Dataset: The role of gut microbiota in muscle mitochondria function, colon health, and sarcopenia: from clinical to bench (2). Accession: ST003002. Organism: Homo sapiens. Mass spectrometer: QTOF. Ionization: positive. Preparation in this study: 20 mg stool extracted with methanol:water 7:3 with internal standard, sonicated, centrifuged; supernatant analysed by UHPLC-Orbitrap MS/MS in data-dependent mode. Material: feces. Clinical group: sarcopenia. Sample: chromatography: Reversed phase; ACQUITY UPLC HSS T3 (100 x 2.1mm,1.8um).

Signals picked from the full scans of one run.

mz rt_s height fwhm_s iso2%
157.1 102 5.5e2 6 -
195.1 102 4.6e2 9 -
190.1 102 3.7e2 6 -
87.1 102 3.0e2 5 -
304.2 102 3.0e2 5 -
215.1 103 1.2e3 12 -
146.1 103 1.2e3 3 -
153.0 103 8.4e2 5 -
206.1 103 8.4e2 4 -
386.1 103 4.9e2 5 -
150.1 103 4.3e2 4 -
222.1 103 3.5e2 5 -
90.1 103 3.5e2 4 -
102.1 103 2.8e2 4 -
160.1 103 2.2e3 4 -
171.0 103 2.0e3 5 -
225.1 103 8.0e2 8 -
172.0 103 7.1e2 6 -
211.1 103 6.5e2 8 -
87.0 103 5.4e2 10 -
57.0 103 4.9e2 32 -
373.3 103 4.5e2 5 -
281.1 103 3.8e2 2 -
227.1 103 3.5e2 3 -
255.2 104 7.8e2 5 -
285.2 104 7.6e2 6 -
196.1 104 6.8e2 5 -
101.0 104 5.5e2 7 -
311.2 104 4.3e2 12 -
177.0 104 3.3e2 2 -
240.1 104 2.2e2 5 -
143.1 104 1.0e3 6 -
298.1 104 8.3e2 4 -
318.2 104 7.1e2 5 -
227.1 104 5.8e2 3 -
276.1 104 4.6e2 5 -
186.1 104 3.5e2 5 -
81.1 104 3.0e2 10 -
187.1 104 3.0e2 2 -
159.1 105 1.4e3 5 -
94.1 105 9.3e2 3 -
158.0 105 7.9e2 54 -
170.0 105 6.3e2 4 -
170.1 105 4.5e2 7 -
69.1 105 4.1e2 6 -
187.1 105 3.7e2 4 -
154.1 105 3.7e2 3 -
147.1 105 3.3e2 4 -
166.1 105 2.2e3 3 -
213.1 105 7.0e2 4 -
298.2 105 5.7e2 3 -
212.1 105 4.0e2 7 -
249.1 105 3.9e2 11 -
74.1 105 3.3e2 7 -
362.1 105 3.2e2 7 -
156.1 105 3.1e2 7 -
159.1 106 1.0e3 4 -
84.1 106 1.0e3 11 -
141.0 106 8.0e2 3 -
368.2 106 6.4e2 10 -
257.1 106 4.4e2 4 -
91.0 106 3.8e2 6 -
250.1 106 2.3e3 2 -
114.1 106 1.5e3 3 -
103.0 106 8.6e2 97 -
268.2 106 6.3e2 3 -
324.2 106 3.8e2 6 -
329.2 106 3.2e2 5 -
482.2 106 3.1e2 4 -
131.1 107 2.1e3 3 -
156.1 107 1.2e3 4 -
119.0 107 6.5e2 3 -
228.1 107 2.9e2 6 -
223.1 107 1.1e3 6 -
267.1 107 4.8e2 4 -
93.1 108 1.7e3 5 -
260.2 108 1.0e3 7 -
286.0 108 6.0e2 4 -
295.1 108 5.9e2 8 -
279.0 108 5.0e2 5 -
624.3 108 2.3e2 2 -
204.0 108 2.4e3 4 -
481.2 108 1.8e3 6 -
339.0 108 1.7e3 4 -
210.1 108 1.3e3 4 -
248.1 108 9.3e2 4 -
188.1 108 7.9e2 3 -
444.1 108 5.7e2 2 -
178.0 108 5.3e2 19 -
534.2 108 4.8e2 2 -
361.1 108 4.6e2 6 -
392.0 108 4.3e2 10 -
302.0 108 4.1e2 4 -
245.1 108 3.4e2 3 -
175.0 109 1.5e3 4 -
267.0 109 1.1e3 4 -
280.0 109 7.9e2 4 -
146.2 109 7.1e2 4 -
119.1 109 5.7e2 4 -
275.2 109 3.8e2 2 -
118.1 109 3.7e2 5 -
376.0 109 1.5e3 14 -
780.3 109 6.1e2 4 -
331.2 109 4.6e2 3 -
288.2 109 2.9e2 7 -
199.1 110 6.1e2 4 -
150.1 110 3.6e2 3 -
289.0 110 3.5e2 3 -
142.1 110 2.8e2 4 -
281.1 110 5.8e2 7 -
105.1 110 4.9e2 4 -
335.1 110 4.8e2 2 -
390.7 110 4.0e2 4 -
160.1 111 1.8e3 3 -
243.1 111 1.1e3 4 -
282.1 111 5.0e2 3 -
258.2 111 4.2e2 7 -
296.2 111 3.0e2 4 -
205.0 111 2.4e3 16 -
191.1 111 1.6e3 4 -
143.1 111 6.3e2 4 -
310.2 111 4.7e2 4 -
274.2 111 4.6e2 4 -
71.0 112 8.8e2 33 -
143.0 112 7.8e2 9 -
148.1 112 7.1e2 6 -
178.1 112 5.5e2 6 -
155.0 112 5.4e2 4 -
227.1 112 5.2e2 5 -
125.0 112 4.3e2 4 -
197.1 112 4.2e2 12 -
190.0 112 2.8e2 5 -
205.1 112 2.2e3 4 -
265.1 112 2.0e3 3 -
162.1 112 1.5e3 5 -
160.1 112 1.2e3 6 -
341.1 112 7.1e2 3 -
259.1 112 6.5e2 4 -
356.0 112 5.4e2 19 -
291.1 112 4.9e2 4 -
110.0 112 4.8e2 3 -
316.2 112 4.2e2 2 -
194.1 112 3.8e2 3 -
236.1 112 3.7e2 5 -
286.2 112 3.6e2 4 -
81.1 112 3.4e2 2 -
69.0 112 3.1e2 3 -
243.1 113 2.0e3 4 -
203.1 113 1.9e3 4 -
117.1 113 9.7e2 3 -
349.2 113 7.0e2 3 -
269.1 113 6.4e2 9 -
204.1 113 5.6e2 6 -
217.1 113 4.9e2 6 -
181.1 113 3.6e2 3 -
401.3 113 3.5e2 2 -
212.1 113 3.0e2 4 -
139.1 113 3.0e2 4 -
343.2 113 3.0e2 7 -
147.1 113 2.9e2 9 -
326.2 113 2.9e2 3 -
158.0 113 2.4e2 4 -
231.1 113 1.7e3 5 -
304.2 113 1.2e3 4 -
231.2 113 5.9e2 2 -
256.1 113 5.2e2 4 -
157.1 113 3.3e2 3 -
205.1 114 1.8e3 4 -
115.1 114 1.6e3 3 -
154.0 114 7.5e2 10 -
136.1 114 5.1e2 9 -
289.1 114 4.7e2 8 -
315.2 114 4.6e2 4 -
409.2 114 4.4e2 3 -
362.2 114 4.4e2 5 -
299.2 114 3.7e2 3 -
129.0 114 3.7e2 11 -
249.1 114 1.2e3 5 -
188.1 114 9.4e2 3 -
98.1 114 7.5e2 3 -
159.1 114 6.6e2 3 -
118.1 114 3.5e2 4 -
319.1 115 1.4e3 3 -
297.2 115 4.9e2 8 -
126.1 115 4.4e2 3 -
168.1 115 4.2e2 3 -
128.0 115 4.1e2 15 -
360.2 115 2.7e2 3 -
235.1 115 2.6e2 4 -
141.0 115 7.6e2 7 -
331.2 115 6.1e2 4 -
265.1 115 5.0e2 9 -
266.1 115 5.0e2 5 -
136.1 115 3.1e2 3 -
97.0 115 2.5e2 5 -
255.1 116 1.9e3 3 -
290.2 116 1.9e3 4 -
373.3 116 4.6e2 2 -
254.1 116 4.5e2 10 -
237.1 116 1.8e3 3 -
